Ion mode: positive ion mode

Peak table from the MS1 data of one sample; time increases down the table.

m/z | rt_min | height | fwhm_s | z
300.108 | 3.74 | 2.3e5 | 13 | -
241.180 | 3.74 | 2.1e5 | 19 | -
419.304 | 3.74 | 1.7e5 | 76 | -
145.505 | 3.79 | 1.2e6 | 19 | -
433.331 | 3.79 | 8.1e5 | 176 | 1
320.874 | 3.79 | 7.3e5 | 19 | -
321.882 | 3.79 | 6.2e5 | 19 | -
216.020 | 3.79 | 5.1e5 | 16 | -
187.959 | 3.79 | 4.4e5 | 57 | -
297.279 | 3.79 | 3.2e5 | 91 | -
275.889 | 3.79 | 2.4e5 | 35 | -
299.258 | 3.79 | 1.8e5 | 22 | -
304.892 | 3.84 | 7.2e5 | 19 | -
449.814 | 3.84 | 3.2e5 | 25 | -
237.942 | 3.84 | 2.8e5 | 28 | -
244.998 | 3.84 | 2.4e5 | 50 | -
139.774 | 3.84 | 2.2e5 | 366 | -
309.131 | 3.84 | 2.1e5 | 22 | -
215.983 | 3.84 | 1.8e5 | 32 | -
273.983 | 3.89 | 1.2e6 | 13 | -
225.987 | 3.89 | 9.1e5 | 35 | -
204.967 | 3.89 | 8.4e5 | 16 | -
327.937 | 3.89 | 4.3e5 | 16 | -
200.972 | 3.89 | 4.1e5 | 19 | -
145.503 | 3.89 | 4.0e5 | 41 | -
230.982 | 3.89 | 3.0e5 | 25 | -
249.000 | 3.89 | 2.6e5 | 19 | -
399.859 | 3.89 | 2.5e5 | 25 | -
197.992 | 3.89 | 2.4e5 | 32 | -
304.932 | 3.95 | 1.3e6 | 16 | -
223.988 | 3.95 | 1.1e6 | 57 | -
291.951 | 3.95 | 9.4e5 | 98 | -
207.985 | 3.95 | 7.9e5 | 13 | -
309.937 | 3.95 | 7.5e5 | 28 | -
179.037 | 3.95 | 6.7e5 | 13 | -
145.503 | 3.95 | 6.1e5 | 13 | -
275.984 | 3.95 | 3.8e5 | 16 | -
252.962 | 3.95 | 2.5e5 | 28 | -
158.961 | 4.00 | 8.3e5 | 76 | -
296.905 | 4.00 | 4.1e5 | 22 | -
304.175 | 4.00 | 2.6e5 | 50 | -
275.970 | 4.00 | 2.1e5 | 22 | -
235.980 | 4.05 | 1.1e6 | 50 | -
286.881 | 4.05 | 7.5e5 | 38 | -
199.996 | 4.05 | 5.3e5 | 28 | -
331.885 | 4.05 | 4.3e5 | 66 | -
183.988 | 4.05 | 4.0e5 | 25 | -
195.993 | 4.05 | 3.3e5 | 19 | -
287.980 | 4.05 | 3.2e5 | 101 | -
283.911 | 4.05 | 2.8e5 | 50 | -
173.030 | 4.05 | 2.3e5 | 38 | -
202.980 | 4.05 | 1.8e5 | 13 | -
151.035 | 4.05 | 1.7e5 | 88 | -
145.500 | 4.10 | 1.0e6 | 9 | -
186.956 | 4.10 | 1.0e6 | 19 | -
217.003 | 4.10 | 9.6e5 | 54 | -
332.978 | 4.10 | 9.4e5 | 76 | -
204.967 | 4.10 | 8.5e5 | 25 | -
237.938 | 4.10 | 5.4e5 | 63 | -
238.935 | 4.10 | 3.9e5 | 47 | -
244.973 | 4.10 | 3.6e5 | 50 | -
255.949 | 4.10 | 2.5e5 | 28 | -
262.946 | 4.10 | 2.1e5 | 19 | -
220.011 | 4.10 | 1.7e5 | 38 | -
143.959 | 4.10 | 1.5e5 | 35 | -
113.992 | 4.16 | 7.4e5 | 22 | -
234.943 | 4.16 | 6.9e5 | 32 | -
283.263 | 4.16 | 5.2e5 | 28 | -
214.003 | 4.16 | 4.6e5 | 47 | -
284.911 | 4.16 | 4.2e5 | 22 | -
188.978 | 4.16 | 3.9e5 | 38 | -
258.886 | 4.16 | 3.6e5 | 54 | -
279.987 | 4.16 | 3.3e5 | 41 | -
198.097 | 4.16 | 3.0e5 | 44 | -
285.962 | 4.16 | 2.7e5 | 19 | -
252.954 | 4.16 | 2.5e5 | 32 | -
218.928 | 4.16 | 2.1e5 | 57 | -
201.984 | 4.16 | 2.0e5 | 16 | -
236.935 | 4.21 | 5.7e5 | 101 | -
269.247 | 4.21 | 4.9e5 | 120 | -
209.981 | 4.21 | 4.8e5 | 47 | -
202.951 | 4.21 | 4.6e5 | 25 | -
228.007 | 4.21 | 4.4e5 | 38 | -
296.905 | 4.21 | 3.6e5 | 16 | -
249.970 | 4.21 | 3.4e5 | 66 | -
262.946 | 4.21 | 2.5e5 | 50 | -
202.987 | 4.21 | 2.1e5 | 25 | -
204.008 | 4.21 | 2.1e5 | 19 | -
278.964 | 4.21 | 2.1e5 | 79 | -
309.131 | 4.21 | 2.0e5 | 16 | -
413.833 | 4.21 | 1.9e5 | 19 | -
286.274 | 4.21 | 1.7e5 | 19 | -
145.499 | 4.26 | 1.0e6 | 25 | -
309.937 | 4.26 | 9.5e5 | 35 | -
224.012 | 4.26 | 7.8e5 | 41 | -
145.499 | 4.26 | 7.3e5 | 25 | -
200.972 | 4.26 | 5.6e5 | 22 | -
271.964 | 4.26 | 5.6e5 | 28 | -
225.996 | 4.26 | 5.1e5 | 28 | -
269.211 | 4.26 | 3.2e5 | 66 | -
280.162 | 4.26 | 3.0e5 | 110 | -
255.195 | 4.26 | 2.6e5 | 47 | -
232.962 | 4.26 | 1.8e5 | 41 | -
273.889 | 4.26 | 1.7e5 | 22 | -
203.164 | 4.26 | 1.7e5 | 28 | -
293.175 | 4.26 | 1.7e5 | 22 | -
226.012 | 4.31 | 9.7e5 | 32 | -
286.921 | 4.31 | 9.5e5 | 28 | -
228.007 | 4.31 | 6.0e5 | 13 | -
237.941 | 4.31 | 5.1e5 | 41 | -
234.952 | 4.31 | 4.9e5 | 32 | -
203.971 | 4.31 | 4.6e5 | 19 | -
285.962 | 4.31 | 4.0e5 | 44 | -
283.001 | 4.37 | 7.8e5 | 13 | -
234.943 | 4.37 | 5.9e5 | 19 | -
252.962 | 4.37 | 5.7e5 | 25 | -
186.058 | 4.37 | 5.7e5 | 47 | -
285.001 | 4.37 | 5.1e5 | 16 | -
199.997 | 4.37 | 4.7e5 | 19 | -
218.011 | 4.37 | 3.7e5 | 32 | -
331.029 | 4.37 | 3.7e5 | 79 | -
176.013 | 4.37 | 3.4e5 | 50 | -
257.928 | 4.37 | 2.9e5 | 72 | -
198.001 | 4.37 | 2.7e5 | 76 | -
369.160 | 4.37 | 2.4e5 | 22 | -
212.964 | 4.37 | 2.3e5 | 38 | -
173.030 | 4.37 | 2.2e5 | 41 | -
207.985 | 4.42 | 1.1e6 | 47 | -
145.497 | 4.42 | 1.0e6 | 13 | -
217.003 | 4.42 | 9.0e5 | 13 | -
169.977 | 4.42 | 8.4e5 | 44 | -
257.968 | 4.42 | 7.5e5 | 38 | -
296.905 | 4.42 | 6.2e5 | 54 | -
331.885 | 4.42 | 6.1e5 | 50 | -
308.900 | 4.42 | 3.8e5 | 54 | -
262.987 | 4.42 | 3.5e5 | 47 | -
232.980 | 4.42 | 3.1e5 | 60 | -
253.965 | 4.42 | 2.6e5 | 85 | -
369.929 | 4.42 | 1.6e5 | 22 | -
304.892 | 4.47 | 1.1e6 | 41 | -
255.232 | 4.47 | 7.0e5 | 32 | -
237.939 | 4.47 | 6.4e5 | 28 | -
201.976 | 4.47 | 6.2e5 | 13 | -
195.993 | 4.47 | 4.1e5 | 38 | -
197.992 | 4.47 | 3.6e5 | 47 | -
241.975 | 4.47 | 3.2e5 | 28 | -
181.988 | 4.47 | 3.2e5 | 60 | -
264.970 | 4.47 | 2.9e5 | 50 | -
171.993 | 4.47 | 2.4e5 | 16 | -
239.935 | 4.47 | 2.0e5 | 47 | -
243.195 | 4.47 | 1.7e5 | 28 | -
279.159 | 4.52 | 9.2e5 | 35 | -
286.921 | 4.52 | 8.5e5 | 35 | -
283.001 | 4.52 | 5.2e5 | 16 | -
286.972 | 4.52 | 5.1e5 | 41 | -
141.958 | 4.52 | 4.0e5 | 98 | -
202.980 | 4.52 | 3.3e5 | 38 | -
262.938 | 4.52 | 3.2e5 | 113 | -
301.888 | 4.52 | 3.2e5 | 79 | -
286.906 | 4.52 | 3.1e5 | 25 | -
267.247 | 4.52 | 2.9e5 | 142 | -
280.995 | 4.52 | 2.5e5 | 110 | -
154.990 | 4.52 | 2.3e5 | 72 | -
199.169 | 4.52 | 1.9e5 | 25 | -
259.015 | 4.52 | 1.6e5 | 32 | -
228.985 | 4.58 | 9.1e5 | 19 | -
204.967 | 4.58 | 8.9e5 | 16 | -
285.002 | 4.58 | 3.4e5 | 25 | -
195.912 | 4.58 | 2.8e5 | 44 | -
252.954 | 4.58 | 2.8e5 | 41 | -
202.987 | 4.58 | 2.6e5 | 38 | -
208.944 | 4.58 | 2.5e5 | 44 | -
255.949 | 4.58 | 2.5e5 | 50 | -
284.933 | 4.58 | 2.3e5 | 54 | -
257.928 | 4.58 | 2.1e5 | 47 | -
286.274 | 4.58 | 2.0e5 | 22 | -
213.983 | 4.58 | 1.7e5 | 16 | -
199.997 | 4.63 | 7.4e5 | 19 | -
202.951 | 4.63 | 5.5e5 | 28 | -
183.988 | 4.63 | 5.3e5 | 35 | -
158.003 | 4.63 | 5.2e5 | 76 | -
238.935 | 4.63 | 5.0e5 | 47 | -
284.911 | 4.63 | 4.0e5 | 41 | -
214.003 | 4.63 | 3.7e5 | 32 | -
249.970 | 4.63 | 3.5e5 | 47 | -
410.186 | 4.63 | 3.0e5 | 54 | -
312.921 | 4.63 | 2.7e5 | 66 | -
421.251 | 4.63 | 2.4e5 | 50 | -
204.008 | 4.63 | 2.0e5 | 28 | -
197.041 | 4.63 | 2.0e5 | 13 | -
291.900 | 4.63 | 2.0e5 | 44 | -
304.892 | 4.68 | 1.1e6 | 41 | -
257.968 | 4.68 | 9.0e5 | 13 | -
113.992 | 4.68 | 7.5e5 | 19 | -
118.470 | 4.68 | 5.9e5 | 66 | -
234.951 | 4.68 | 4.0e5 | 44 | -
201.983 | 4.68 | 2.5e5 | 35 | -
172.977 | 4.68 | 2.3e5 | 101 | -
215.983 | 4.68 | 2.1e5 | 38 | -
223.988 | 4.73 | 1.2e6 | 57 | -
